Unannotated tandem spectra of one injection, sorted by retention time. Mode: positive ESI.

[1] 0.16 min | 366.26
#MZ	int %
184.88	8.22
202.92	55.57
204.02	4.14
245.07	1.54
275.01	2.29
305.02	100.00
306.01	12.77
306.99	3.64
308.81	1.59
317.00	2.55
335.05	4.42
347.05	82.18
348.02	13.12
349.01	3.46

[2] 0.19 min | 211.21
#MZ	int %
62.67	100.00
80.74	11.65
82.62	29.81
145.85	56.30
146.90	19.03
150.00	2.24
150.91	4.19
164.90	3.71
166.02	18.24
166.93	3.74
167.93	6.17
168.97	3.49
170.87	3.50
180.91	2.63
182.05	3.32
183.04	10.19
183.98	4.38
191.97	6.31
192.86	62.40
193.96	16.97
195.03	27.08
210.91	3.35

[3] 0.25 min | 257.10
#MZ	int %
80.74	4.99
82.74	1.85
138.83	2.90
140.81	2.46
160.00	1.67
193.04	1.18
195.91	1.81
196.70	33.23
198.70	100.00
199.82	17.80
213.03	1.60
214.00	1.29
237.91	2.26
238.85	15.34
240.02	2.59
241.02	1.18

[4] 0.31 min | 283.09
#MZ	int %
164.88	5.43
166.97	4.30
213.97	5.18
214.89	4.22
219.10	3.85
220.01	6.52
222.95	5.52
223.99	3.93
224.89	9.77
238.05	3.03
238.97	4.09
240.00	3.48
244.75	29.69
246.77	34.30
247.92	4.61
263.92	56.74
264.92	100.00
265.93	45.92
266.94	60.55
268.02	14.37
269.01	2.77
282.82	3.97

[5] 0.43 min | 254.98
#MZ	int %
80.67	5.89
118.84	1.20
138.82	4.54
186.83	6.38
194.04	58.64
195.02	44.04
195.97	10.30
196.72	100.00
211.04	1.06
211.99	5.73
220.06	4.07
235.99	3.09
237.02	43.24
238.00	7.63
238.99	1.65

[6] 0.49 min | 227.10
#MZ	int %
90.81	3.13
98.77	3.34
124.91	1.49
129.01	2.62
147.95	1.92
158.82	64.94
161.89	2.10
166.95	4.41
168.99	1.83
170.00	1.53
180.88	35.69
181.98	5.34
183.02	2.02
196.07	1.55
198.09	1.93
199.04	3.51
208.04	4.89
208.96	100.00
209.92	29.00
210.88	38.77
211.95	6.10
212.92	8.53

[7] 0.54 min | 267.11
#MZ	int %
118.76	7.06
120.87	3.72
129.01	2.92
133.84	19.60
135.85	20.17
149.94	3.52
150.88	3.26
176.90	7.45
198.73	41.85
202.95	100.00
204.06	10.83
206.79	13.49
208.75	22.44
219.91	40.67
221.00	5.55
236.99	4.61
248.03	18.90
248.93	24.16
249.93	9.35
250.87	31.35
252.01	7.90
252.97	8.17

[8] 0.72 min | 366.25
#MZ	int %
184.85	7.80
202.92	55.27
203.88	3.85
244.95	1.43
275.01	1.86
304.99	100.00
305.99	12.73
306.99	2.76
308.70	1.47
316.97	2.28
334.98	4.64
347.08	82.96
348.03	12.74
349.11	3.14

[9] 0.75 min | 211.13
#MZ	int %
62.65	96.63
69.86	2.05
80.77	9.75
82.75	24.54
117.90	2.98
138.82	1.78
145.83	100.00
146.93	28.30
149.94	2.93
150.94	2.92
166.01	34.06
167.04	6.66
168.01	3.82
168.92	5.65
170.97	4.18
182.00	4.02
183.01	13.45
183.87	5.08
191.97	7.48
192.87	63.43
193.98	14.38
195.07	20.53

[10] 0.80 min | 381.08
#MZ	int %
211.02	21.20
254.69	86.08
262.92	14.76
263.95	22.81
264.76	46.83
266.02	20.73
312.87	19.49
319.95	26.03
320.85	51.90
321.92	51.12
322.82	100.00
323.90	52.29
337.09	17.13
338.06	13.18
340.81	16.15
341.88	13.43
342.95	14.38
344.01	30.13
344.94	43.04
361.99	37.87
362.92	74.17
363.99	42.85

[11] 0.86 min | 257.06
#MZ	int %
80.69	4.55
82.78	1.56
138.81	2.40
140.72	2.71
159.99	1.72
193.02	1.48
195.93	2.40
196.72	32.13
198.17	1.09
198.75	100.00
199.85	16.94
213.06	2.06
237.95	1.89
238.87	13.66
240.04	2.42
241.08	1.12

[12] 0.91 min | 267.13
#MZ	int %
118.85	6.22
120.90	3.75
129.02	4.99
133.87	21.18
135.86	22.02
149.92	5.02
150.92	4.13
176.96	7.71
198.72	40.28
202.94	100.00
204.03	8.82
206.87	10.42
208.76	22.74
219.92	43.14
220.97	5.75
236.96	4.41
248.04	23.08
248.95	27.98
249.93	10.53
250.91	27.22
251.90	6.76
252.97	6.85

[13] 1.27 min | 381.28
#MZ	int %
210.90	41.21
254.68	100.00
262.95	15.82
263.95	18.95
264.78	52.98
266.02	38.06
312.89	29.08
319.98	11.04
320.86	44.04
321.98	58.06
322.85	87.74
323.92	63.48
335.04	9.90
336.10	11.94
337.19	10.39
338.10	12.36
342.90	17.87
343.88	28.47
344.95	38.92
362.08	33.59
362.97	82.62
364.15	43.33

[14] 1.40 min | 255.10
#MZ	int %
80.68	5.47
134.93	1.27
138.79	4.28
186.82	1.47
194.02	24.38
194.97	19.64
195.96	5.44
196.74	100.00
212.05	2.69
220.11	1.57
235.99	2.23
237.01	20.42
238.08	4.11

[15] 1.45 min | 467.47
#MZ	int %
257.03	4.95
348.85	2.14
349.86	5.20
350.90	5.25
351.91	3.23
355.10	1.26
384.33	1.93
398.92	2.21
406.21	100.00
407.18	27.66
408.20	8.51
408.96	7.12
410.03	4.59
421.01	1.30
422.11	2.86
423.07	2.26
430.10	1.84
430.99	3.47
431.94	2.11
448.20	6.34
449.25	25.10
450.32	8.75

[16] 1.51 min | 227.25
#MZ	int %
90.84	2.80
98.78	2.96
129.01	4.33
147.94	2.38
158.82	54.54
159.91	1.53
166.95	4.21
169.01	1.57
169.90	1.95
180.86	44.73
181.94	5.08
182.95	1.70
183.95	1.43
199.03	3.74
208.04	2.58
209.00	100.00
209.96	19.62
210.94	20.63
212.87	1.03

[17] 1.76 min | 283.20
#MZ	int %
134.95	4.84
164.91	11.38
166.90	6.65
169.00	4.70
213.89	8.05
219.00	4.66
220.04	9.25
222.80	14.82
224.85	14.20
225.93	4.90
237.05	6.73
238.04	5.74
239.00	7.84
240.05	7.19
244.77	58.25
246.78	59.33
247.95	6.16
263.93	100.00
264.93	85.64
265.97	33.86
266.97	34.86
268.05	7.18

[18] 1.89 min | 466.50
#MZ	int %
257.11	1.57
349.89	1.39
384.24	2.23
406.25	100.00
407.23	24.46
408.79	2.00
429.95	1.26
447.13	6.07
448.15	2.62
449.22	12.54

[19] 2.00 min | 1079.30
#MZ	int %
960.47	30.98
961.45	23.50
962.31	57.91
963.55	25.27
1010.22	20.01
1019.65	29.10
1020.17	23.57
1020.71	27.86
1021.42	25.07
1040.58	21.23
1041.74	52.25
1042.60	39.97
1043.55	24.44
1048.94	24.89
1050.58	21.34
1053.84	20.85
1055.23	25.29
1056.48	26.81
1058.86	28.88
1059.63	77.44
1060.18	63.53
1060.89	100.00

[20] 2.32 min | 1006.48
#MZ	int %
888.52	26.03
889.63	18.05
890.58	15.47
946.38	15.47
947.66	15.60
948.44	18.10
949.43	12.10
956.23	11.64
960.48	13.28
968.42	39.48
969.44	35.30
970.48	36.18
971.62	14.06
975.82	12.40
976.87	11.83
982.21	22.46
983.19	18.85
984.37	13.79
985.47	16.58
986.58	64.55
987.63	100.00
988.84	59.77

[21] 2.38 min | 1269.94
#MZ	int %
1152.36	24.48
1209.85	18.18
1210.50	21.69
1211.75	15.64
1212.62	15.28
1223.38	14.16
1230.41	19.23
1231.02	17.43
1232.03	100.00
1232.90	88.18
1233.89	71.88
1236.96	15.33
1241.04	20.65
1243.15	19.65
1244.42	24.21
1245.15	34.57
1246.32	16.28
1247.19	14.84
1249.03	17.61
1250.03	69.78
1250.99	51.76
1251.80	20.24

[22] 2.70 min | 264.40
#MZ	int %
78.86	6.63
80.86	9.44
81.88	43.87
82.89	7.21
92.91	16.21
94.94	12.54
95.87	18.75
96.98	4.35
106.94	8.55
109.00	9.44
109.95	6.12
120.97	16.30
122.98	3.76
134.93	17.65
149.08	7.36
222.02	3.29
236.14	4.74
237.05	4.83
245.94	10.89
247.09	24.40
248.90	100.00
250.91	23.18

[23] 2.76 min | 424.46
#MZ	int %
295.27	1.88
313.19	6.64
323.14	1.53
327.04	1.43
342.37	3.12
353.04	1.32
363.23	2.78
364.20	100.00
365.32	33.37
367.09	2.31
379.01	3.01
380.27	2.98
381.15	5.23
387.00	2.20
387.87	2.58
389.09	4.05
395.23	4.36
397.18	3.47
405.15	13.54
406.15	19.42
407.14	29.20
415.17	4.04

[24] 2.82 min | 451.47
#MZ	int %
321.24	19.25
353.12	5.92
361.13	7.11
379.04	6.90
390.27	5.03
391.10	7.82
392.33	27.47
394.23	3.67
396.96	4.12
405.00	7.37
406.06	13.62
408.06	11.22
414.94	16.24
415.86	4.50
421.41	3.30
424.17	7.17
432.08	27.12
433.13	100.00
434.23	52.05
435.27	6.19
441.06	7.43
441.87	9.96

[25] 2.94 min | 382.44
#MZ	int %
155.04	4.13
184.92	8.17
255.14	3.94
270.96	4.54
283.09	7.93
285.05	4.48
295.23	3.86
310.99	8.21
321.26	13.45
323.08	15.86
325.23	4.57
337.21	12.81
338.13	8.17
339.09	18.42
347.17	7.87
353.08	13.61
355.08	18.42
361.14	4.14
363.16	72.22
364.12	52.78
365.14	100.00
366.23	4.06

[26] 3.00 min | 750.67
#MZ	int %
496.31	74.22
524.32	6.84
570.55	41.67
588.56	23.65
625.41	5.96
651.45	2.89
660.05	7.01
661.27	3.34
679.13	8.00
683.36	2.93
692.50	6.77
701.42	10.41
704.94	16.58
713.04	12.59
713.62	46.70
714.51	70.85
715.29	9.82
729.41	6.20
731.41	65.92
732.23	100.00
733.03	81.74
733.74	25.42

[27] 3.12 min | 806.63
#MZ	int %
550.14	2.38
551.32	2.85
622.50	2.62
623.50	9.75
716.50	2.25
735.04	2.53
744.50	2.54
745.54	10.76
746.36	66.75
747.37	100.00
748.45	33.79
759.73	4.23
761.40	9.39
762.82	3.85
767.73	6.44
769.69	20.63
770.84	12.59
775.96	3.67
787.29	21.33
788.08	30.98
788.79	17.00
789.52	8.40

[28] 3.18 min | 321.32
#MZ	int %
104.90	27.17
118.85	20.06
132.96	10.28
146.96	8.54
148.92	7.71
163.04	7.90
193.09	8.40
209.13	10.10
211.04	7.65
223.09	23.77
237.10	16.05
247.13	8.41
261.01	8.66
262.97	11.41
271.13	9.33
273.23	12.29
276.90	17.99
278.10	24.72
293.01	12.24
302.19	43.36
303.04	100.00
304.10	41.92

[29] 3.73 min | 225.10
#MZ	int %
182.96	1.38
192.94	1.26
197.02	3.49
206.05	1.64
207.03	10.49
207.96	4.19
208.94	100.00
209.86	6.14
210.87	37.28
212.00	1.33
212.98	1.45

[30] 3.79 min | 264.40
#MZ	int %
78.87	2.04
80.90	3.62
81.89	18.37
82.91	2.61
92.95	5.81
94.98	7.47
95.94	7.81
106.96	4.24
108.96	5.13
110.00	2.58
120.98	7.46
124.04	1.86
135.01	7.68
149.03	2.11
221.04	3.48
236.09	3.30
236.98	2.76
245.93	8.29
247.00	14.67
248.29	2.95
248.89	100.00
250.89	25.27

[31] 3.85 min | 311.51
#MZ	int %
92.96	15.26
94.95	39.21
96.92	27.17
107.00	21.33
108.98	24.22
110.97	24.63
120.99	43.99
124.94	17.71
134.98	39.60
142.86	18.64
149.04	32.10
153.06	11.63
162.99	20.72
177.17	17.83
247.18	28.34
265.24	21.20
266.18	17.87
282.02	14.39
283.16	12.68
292.31	17.20
293.01	100.00
294.12	48.88

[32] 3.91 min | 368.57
#MZ	int %
161.04	8.14
201.09	3.11
215.14	6.73
241.17	13.82
243.23	6.77
259.32	7.51
272.23	8.51
281.00	3.03
283.00	3.38
297.14	12.24
307.27	12.70
311.27	3.59
323.05	6.87
325.09	34.40
326.27	12.05
327.17	12.94
340.10	12.43
341.08	26.44
349.16	38.26
349.73	34.74
350.24	60.06
351.14	100.00

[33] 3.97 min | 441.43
#MZ	int %
185.02	21.69
213.08	16.94
313.01	7.18
315.19	100.00
316.08	8.23
320.23	4.23
327.00	2.44
344.00	1.97
367.45	2.18
369.18	2.23
380.23	4.88
395.09	2.20
396.17	6.29
399.24	51.95
405.09	28.76
406.14	4.00
413.13	11.80
422.20	29.20
423.06	77.64
424.09	50.88
425.14	3.88

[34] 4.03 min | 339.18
#MZ	int %
199.00	8.37
213.01	6.00
240.96	11.14
255.10	6.41
265.24	12.71
267.00	5.27
268.18	5.47
278.23	9.39
279.10	7.86
283.18	10.94
293.08	6.60
294.07	16.78
295.11	16.37
297.05	8.45
303.02	13.46
310.26	7.58
311.05	13.40
312.12	6.88
320.08	37.87
321.04	100.00
322.10	41.50
323.18	5.77

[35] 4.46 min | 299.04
#MZ	int %
158.99	2.53
172.92	2.61
187.04	4.75
201.04	7.97
215.02	4.68
217.00	4.52
227.00	5.35
229.05	3.57
231.03	11.08
239.09	2.62
241.90	2.46
243.10	10.43
255.10	3.59
257.08	3.81
270.11	4.11
271.14	17.46
272.10	3.97
280.12	15.33
281.00	100.00
281.71	5.68
282.24	6.29
298.87	3.54

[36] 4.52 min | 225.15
#MZ	int %
180.92	1.31
181.94	1.47
183.01	1.84
196.01	1.58
197.03	5.61
198.05	1.60
205.99	1.64
206.89	16.32
207.93	6.72
208.87	100.00
209.95	8.22
210.93	40.31
211.95	2.33
212.93	2.33

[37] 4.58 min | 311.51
#MZ	int %
92.91	17.16
94.97	24.87
96.96	43.29
106.96	21.56
109.04	36.06
110.95	20.56
121.00	45.48
124.99	15.50
135.01	62.94
142.84	17.35
149.10	38.06
163.09	12.24
177.01	17.83
239.04	13.21
247.24	25.32
265.15	36.69
268.10	14.06
282.14	15.52
283.10	18.25
292.36	19.40
292.99	100.00
294.00	58.20

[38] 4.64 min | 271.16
#MZ	int %
159.04	2.10
200.93	4.69
202.08	2.77
203.00	4.74
214.99	4.62
224.96	1.79
226.08	11.52
226.96	9.94
227.96	4.36
229.01	5.91
242.10	3.16
243.17	8.69
243.95	3.23
252.13	15.17
252.98	41.41
253.92	100.00
254.85	83.11
255.92	18.49
256.94	6.66
270.87	1.57

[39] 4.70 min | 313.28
#MZ	int %
94.96	17.98
97.05	4.60
109.00	9.59
123.01	11.66
128.95	5.15
137.05	4.61
165.09	2.51
202.09	2.26
215.09	2.35
239.05	14.77
253.27	2.41
257.19	32.06
268.14	6.00
269.10	17.80
270.05	7.78
282.18	2.26
283.04	5.45
285.12	27.73
286.18	3.31
294.21	24.45
295.02	100.00
296.09	53.03

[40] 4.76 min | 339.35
#MZ	int %
142.91	10.80
168.95	3.46
185.01	6.40
199.04	7.21
224.96	3.74
227.00	5.50
247.18	5.50
265.18	10.44
279.14	3.85
281.04	3.53
283.24	8.91
294.14	3.54
295.07	12.92
296.11	16.24
303.07	17.07
310.28	6.19
311.02	12.56
312.13	7.51
320.28	13.05
321.03	100.00
322.10	42.80
323.05	13.55

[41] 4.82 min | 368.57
#MZ	int %
159.00	2.66
215.18	2.57
241.14	5.33
243.04	5.05
257.13	6.45
283.18	2.94
295.09	2.87
307.27	2.96
308.00	2.70
313.14	5.14
323.22	5.55
324.36	2.80
325.04	20.41
327.09	7.92
337.00	2.85
340.06	15.53
341.22	5.33
349.18	11.58
349.98	40.50
351.10	100.00
352.14	6.22
358.87	6.53

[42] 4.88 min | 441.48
#MZ	int %
185.06	25.83
213.10	10.36
313.18	8.92
315.17	100.00
316.23	17.50
339.09	2.51
367.14	5.23
369.14	5.26
380.13	14.62
382.04	6.11
397.13	11.95
398.13	5.21
399.20	65.43
404.18	2.49
405.11	31.84
413.16	18.65
414.22	4.93
422.19	28.69
422.73	35.21
423.23	45.58
424.11	41.36
431.49	5.51

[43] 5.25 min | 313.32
#MZ	int %
94.95	19.59
96.96	6.79
109.00	19.48
110.91	11.63
123.00	11.54
135.95	7.29
149.00	10.52
185.04	7.43
239.04	29.15
240.91	9.41
255.04	6.89
257.16	49.17
267.13	6.21
268.09	3.51
269.10	26.90
270.06	19.92
284.14	5.82
285.08	29.08
294.15	35.25
294.98	100.00
296.03	79.10
304.41	5.98

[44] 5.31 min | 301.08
#MZ	int %
171.01	4.43
189.04	7.77
193.09	1.25
202.99	4.50
204.82	1.28
215.00	1.39
229.01	9.23
231.13	2.65
232.09	1.29
233.01	5.13
241.77	2.93
244.14	3.62
244.96	8.98
259.00	1.35
262.91	1.30
272.13	3.25
273.12	14.75
274.04	2.61
282.17	30.86
283.01	100.00
284.07	22.80
300.87	3.29

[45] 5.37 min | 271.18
#MZ	int %
172.95	2.03
199.18	2.88
201.01	3.21
202.14	4.14
202.96	4.17
215.14	2.23
225.05	1.89
226.01	11.92
227.05	8.56
227.86	4.16
229.04	1.73
242.00	5.42
243.06	13.82
244.10	3.41
252.10	16.81
252.91	62.74
253.86	100.00
254.84	74.07
255.97	19.01
256.96	7.45
257.98	2.64
271.00	2.71

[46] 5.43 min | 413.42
#MZ	int %
171.00	1.26
185.04	5.63
188.90	4.63
286.91	1.34
301.03	100.00
302.10	6.39
323.05	2.57
341.19	3.71
368.27	1.21
369.18	1.13
370.18	1.23
371.14	2.53
377.14	6.34
377.95	2.24
385.14	3.08
386.27	1.17
394.32	23.30
395.11	52.29
396.15	29.91
397.18	1.25
403.49	2.78
404.27	1.25

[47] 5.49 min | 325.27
#MZ	int %
135.05	3.57
213.00	1.79
237.09	2.10
252.73	1.81
264.21	34.47
265.13	12.03
267.04	7.70
269.23	4.66
278.95	4.64
280.07	5.84
281.05	14.09
282.35	27.51
283.19	18.30
293.04	3.25
294.28	9.44
296.36	1.86
297.17	100.00
298.14	23.28
305.18	1.71
306.23	54.05
307.10	87.99
308.06	32.13

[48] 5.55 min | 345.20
#MZ	int %
259.13	1.05
279.27	1.63
289.00	2.45
299.20	3.42
300.10	3.64
301.00	3.63
302.09	1.25
308.82	1.39
316.14	3.12
316.98	3.26
326.12	18.73
327.08	100.00
328.16	22.28

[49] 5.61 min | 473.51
#MZ	int %
199.00	18.19
199.99	100.00
201.02	7.21
213.10	15.59
267.11	41.85
268.10	39.77
281.13	14.58
304.96	5.24
323.18	6.70
335.21	49.27
336.30	13.09
337.23	13.39
401.11	17.74
415.01	8.05
417.13	8.76
429.28	11.80
429.96	6.23
444.14	5.52
444.82	8.17
454.22	10.26
455.11	85.64
456.16	27.15

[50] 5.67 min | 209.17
#MZ	int %
112.86	1.18
127.94	3.40
135.01	31.20
136.01	2.16
136.91	2.03
149.09	1.95
152.92	4.40
162.85	3.97
164.94	5.22
166.00	3.78
167.01	6.93
176.96	7.54
178.99	6.30
180.13	1.22
181.00	15.78
182.00	2.49
189.95	7.27
190.86	100.00
191.95	27.78
192.97	22.50
194.00	8.16
208.97	12.25

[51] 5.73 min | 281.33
#MZ	int %
85.91	1.87
120.94	2.64
208.91	4.51
219.09	2.90
237.00	2.91
238.00	3.24
239.09	1.75
249.02	4.64
250.15	3.19
252.12	2.80
253.07	3.67
254.04	3.41
262.92	26.00
264.04	19.51
264.95	100.00
265.93	28.66
266.96	2.22

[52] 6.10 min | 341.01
#MZ	int %
200.77	2.23
243.17	4.35
267.17	4.15
280.05	2.68
283.10	4.28
285.08	6.90
295.14	2.24
296.14	2.30
297.09	11.28
297.92	9.63
298.98	6.87
311.13	2.40
312.07	7.70
313.16	14.06
314.19	3.86
322.17	23.35
323.08	57.03
324.14	33.50
324.95	100.00
326.00	29.13
332.22	2.43
340.87	2.36

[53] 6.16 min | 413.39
#MZ	int %
170.87	2.28
185.06	5.83
189.00	4.42
283.13	2.31
301.15	100.00
302.20	15.31
321.32	2.06
323.17	6.29
340.91	2.79
353.23	2.17
368.08	7.55
369.07	8.55
369.90	6.81
371.05	2.73
376.14	3.98
384.05	2.29
385.31	4.86
386.23	2.01
394.24	25.24
395.12	58.25
396.16	18.81
403.89	4.52

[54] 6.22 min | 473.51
#MZ	int %
199.03	24.96
199.90	100.00
201.01	5.20
213.13	10.08
253.09	4.66
267.06	49.78
268.12	37.96
281.21	7.98
293.22	7.59
335.15	45.00
336.22	11.27
337.25	16.31
347.19	5.14
401.04	13.09
417.17	6.37
429.09	8.36
438.04	3.41
443.04	3.33
445.05	4.94
454.36	11.59
455.15	67.48
456.20	23.12

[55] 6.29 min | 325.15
#MZ	int %
135.04	7.62
199.05	2.82
213.14	8.78
226.09	1.57
239.00	1.84
241.23	2.79
263.18	4.95
264.19	24.96
265.22	7.43
280.02	6.93
281.15	18.74
282.24	32.15
283.22	7.24
284.09	1.57
293.96	3.28
295.14	3.72
297.19	100.00
298.05	14.61
306.08	32.30
307.08	84.62
308.10	22.31
316.09	6.20

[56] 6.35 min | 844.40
#MZ	int %
661.35	100.00
662.47	34.91
755.41	1.06
785.28	3.14
797.28	1.94
798.41	2.45
799.32	1.17
807.00	2.20
807.83	2.00
808.62	2.02
825.36	13.50
826.55	7.14
827.27	2.46

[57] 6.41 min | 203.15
#MZ	int %
111.00	3.60
121.00	3.18
128.88	13.50
132.97	9.64
133.88	50.00
134.91	8.26
144.91	4.00
145.89	26.93
146.96	15.34
151.89	27.00
158.87	5.84
160.00	6.87
160.97	15.61
162.00	3.28
163.90	16.44
171.95	5.04
174.00	6.39
174.96	27.69
176.00	3.88
184.81	100.00
185.92	28.56
186.98	8.36

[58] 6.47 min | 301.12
#MZ	int %
170.88	15.38
175.09	1.93
189.01	16.27
217.05	4.77
231.00	6.70
233.07	10.84
244.00	1.62
245.05	13.29
255.04	3.94
256.94	8.97
258.10	6.10
259.09	13.51
262.82	1.65
265.00	1.65
270.23	3.36
272.13	10.33
273.14	26.83
273.97	5.34
282.13	22.96
282.98	100.00
284.07	23.62
300.91	1.86

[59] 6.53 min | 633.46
#MZ	int %
377.23	11.21
461.37	15.92
475.27	19.13
513.64	4.66
543.23	11.39
575.86	10.44
586.96	31.15
588.57	14.56
589.41	11.96
596.87	41.82
597.86	9.19
603.84	11.25
610.40	10.72
611.64	4.83
612.27	4.71
614.14	47.85
614.68	70.65
615.48	100.00
616.41	66.94
624.27	6.68

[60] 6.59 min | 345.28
#MZ	int %
299.21	2.93
300.13	1.90
301.11	3.16
309.14	1.55
317.17	2.65
323.04	1.58
326.14	13.39
327.06	100.00
328.12	18.58

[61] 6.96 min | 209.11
#MZ	int %
128.05	3.38
134.99	27.34
135.99	2.42
148.96	1.31
150.91	1.56
162.95	5.01
163.90	1.58
164.88	5.41
165.97	3.76
166.97	8.12
176.97	6.10
178.99	2.93
179.95	3.63
180.98	16.43
182.04	4.29
189.98	9.98
190.86	100.00
191.94	29.17
192.87	22.92
193.97	6.62
195.09	4.08
208.97	12.29

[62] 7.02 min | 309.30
#MZ	int %
94.99	7.04
97.04	3.82
104.86	3.68
153.23	3.46
174.95	4.39
183.13	3.67
193.04	3.57
210.96	3.71
247.18	5.57
253.14	10.25
263.13	3.68
263.95	4.15
265.06	14.75
266.01	6.96
267.18	5.52
280.23	3.58
281.04	23.50
282.13	8.76
290.14	14.15
291.02	100.00
292.12	37.28
293.23	4.22

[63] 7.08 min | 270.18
#MZ	int %
135.04	1.11
159.04	1.47
187.01	1.16
201.00	4.46
201.97	1.61
215.06	1.29
225.13	1.59
226.07	3.65
227.00	2.38
229.10	1.63
241.00	3.24
242.05	2.30
243.06	4.00
251.09	7.78
251.99	9.34
252.89	100.00
253.87	27.37
254.85	30.05
255.96	2.81
256.94	3.55

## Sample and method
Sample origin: Geotrichum candidum
Instrument: LTQ FT
Study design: A survey of about 40 microbial strains from around the world, each sampled directly from the culture by real-time flow-probe mass spectrometry. The runs differ mainly by species and strain, with no treatment design.
Strain: BW242A
Method: flow-probe liquid microjunction sampling, LTQ FT, MS1
Material: microbial culture
Dataset: 40 Microbial Strains Worldwide Real-Time Metabolomics Using Flow-Probe Raw Thermo Files
